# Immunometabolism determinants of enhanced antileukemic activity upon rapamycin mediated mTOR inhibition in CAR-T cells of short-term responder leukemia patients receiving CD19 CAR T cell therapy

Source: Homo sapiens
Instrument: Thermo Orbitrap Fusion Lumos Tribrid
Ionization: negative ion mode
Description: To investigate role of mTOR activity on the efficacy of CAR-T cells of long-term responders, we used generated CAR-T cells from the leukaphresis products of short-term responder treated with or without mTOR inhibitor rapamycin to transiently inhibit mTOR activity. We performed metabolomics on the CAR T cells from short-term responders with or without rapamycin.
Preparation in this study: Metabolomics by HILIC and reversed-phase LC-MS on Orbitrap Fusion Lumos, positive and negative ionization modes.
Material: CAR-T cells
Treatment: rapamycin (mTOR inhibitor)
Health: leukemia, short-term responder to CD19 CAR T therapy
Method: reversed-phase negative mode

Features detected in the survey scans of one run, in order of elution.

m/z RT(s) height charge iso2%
490.9965 745 1.0e5 - -
509.2597 745 1.0e5 - -
477.2343 745 9.8e4 - -
375.2024 745 8.8e4 - -
255.1237 745 8.6e4 - -
174.9988 746 5.1e5 - -
241.1446 746 2.7e5 - -
166.0510 746 1.6e5 - -
415.2338 746 1.4e5 - -
373.0322 746 1.2e5 - -
311.0328 746 9.0e4 - -
254.1762 746 3.8e5 - -
251.1267 746 2.6e5 - -
317.0429 746 1.6e5 - -
343.2126 746 1.4e5 - -
519.0100 747 1.0e5 - -
201.0769 747 9.4e4 - -
283.0207 747 3.4e5 - -
208.0615 747 2.7e5 - -
255.1602 747 1.8e5 - -
171.0074 747 1.6e5 - -
317.1971 747 1.3e5 - -
371.2065 747 1.2e5 - -
211.1339 747 1.1e5 - -
444.9948 747 9.7e4 - -
255.0063 748 6.6e5 - -
287.0323 748 4.8e5 - -
253.0104 748 3.7e5 - -
503.0359 748 1.1e5 - -
393.1532 749 1.5e5 - -
309.1715 749 1.1e5 - -
179.0126 749 1.9e5 - -
234.9835 749 1.9e5 - -
231.1422 749 1.7e5 - -
327.2177 750 5.3e5 - -
211.0975 750 2.2e5 - -
505.2652 750 1.6e5 - -
274.9761 750 1.4e5 - -
237.1131 750 1.3e5 - -
419.1924 750 1.0e5 - -
388.9869 750 9.5e4 - -
531.0293 750 9.1e4 - -
233.0042 750 3.2e5 - -
198.9824 750 2.4e5 - -
252.9741 750 1.4e5 - -
553.0326 750 1.3e5 - -
573.0197 750 1.0e5 - -
411.0466 750 9.9e4 - -
251.0313 751 1.3e5 - -
260.9972 752 7.2e5 - -
265.0103 752 6.0e5 - -
311.0137 752 5.9e5 - -
285.1706 752 2.4e5 - -
267.0260 752 1.8e5 - -
521.2598 752 1.4e5 - -
557.0066 752 1.2e5 - -
287.1864 752 1.1e5 - -
333.1352 752 1.0e5 - -
203.0131 752 9.6e4 - -
577.0320 752 9.3e4 - -
271.1913 752 2.6e5 - -
301.0481 752 2.5e5 - -
327.1810 752 1.2e5 - -
301.0113 753 6.4e5 - -
194.9882 753 4.6e5 - -
162.9988 753 1.3e5 - -
571.0228 753 1.2e5 - -
563.0158 753 1.2e5 - -
268.9853 753 6.9e5 - -
366.9835 753 1.2e5 - -
613.0330 753 1.1e5 - -
565.0321 753 1.1e5 - -
185.0820 753 9.4e4 - -
359.1711 754 2.3e5 - -
316.9480 754 1.2e5 - -
283.1548 754 1.0e5 - -
287.2228 754 4.0e5 - -
213.1496 754 2.1e5 - -
196.9844 754 1.3e5 - -
309.0363 754 1.0e5 - -
333.1554 754 1.0e5 - -
197.0031 755 5.9e5 - -
256.1918 755 3.4e5 - -
377.0439 755 1.7e5 - -
489.2704 755 1.3e5 - -
194.9243 755 1.1e5 - -
551.0162 755 1.1e5 - -
187.1340 755 1.0e5 - -
269.1393 755 4.0e5 - -
631.0230 755 9.7e4 - -
341.1605 756 1.4e5 - -
315.0273 757 4.1e5 - -
284.9802 757 3.3e5 - -
169.0082 757 2.6e5 - -
500.2780 757 1.3e5 - -
202.9937 757 7.0e5 - -
271.0008 757 5.8e5 - -
212.9973 757 3.7e5 - -
199.1340 758 3.4e5 - -
260.9795 758 2.8e5 - -
